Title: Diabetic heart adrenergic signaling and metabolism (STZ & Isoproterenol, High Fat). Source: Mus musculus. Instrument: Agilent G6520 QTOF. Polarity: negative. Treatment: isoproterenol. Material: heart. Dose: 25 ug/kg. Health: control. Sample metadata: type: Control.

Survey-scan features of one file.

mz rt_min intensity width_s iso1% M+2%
217.040 10.76 1.7e3 9 - -
262.858 10.76 8.5e2 22 - -
134.040 10.78 9.5e2 34 - -
180.918 10.80 2.6e3 47 - -
983.535 10.80 2.5e3 7 61 -
287.046 10.80 2.4e3 7 - -
137.028 10.80 2.0e3 8 - -
383.100 10.81 1.5e3 17 - -
164.970 10.81 1.3e3 35 - -
750.518 10.81 9.8e2 39 - -
248.883 10.83 1.6e3 37 - -
174.008 10.83 1.5e3 11 - -
302.044 10.83 1.5e3 11 - -
280.225 10.85 1.4e3 156 - -
443.113 10.85 9.3e2 14 - -
246.966 10.85 9.0e2 15 - -
832.555 10.85 8.3e2 9 - -
156.948 10.85 7.9e2 8 - -
302.123 10.86 1.7e3 9 - -
204.904 10.86 1.4e3 11 - -
182.915 10.88 1.1e3 39 - -
784.469 10.90 7.7e2 82 - -
878.561 10.91 1.2e3 13 77 35
846.466 10.91 9.2e2 37 - -
198.949 10.93 9.5e2 22 - -
635.193 10.93 9.5e2 20 - -
160.053 10.95 1.5e3 10 - -
383.104 10.95 8.9e2 6 - -
968.520 10.96 1.3e3 77 - -
180.998 10.96 1.0e3 38 - -
315.110 10.96 8.8e2 12 - -
443.121 10.96 8.0e2 6 - -
298.030 10.98 2.1e3 7 - -
278.048 10.98 1.9e3 11 - -
405.141 10.98 1.4e3 51 - -
138.935 10.98 9.8e2 25 - -
306.842 10.98 9.5e2 24 - -
303.060 10.98 8.1e2 9 - -
779.462 10.98 7.7e2 24 - -
244.089 11.00 3.4e3 11 19 -
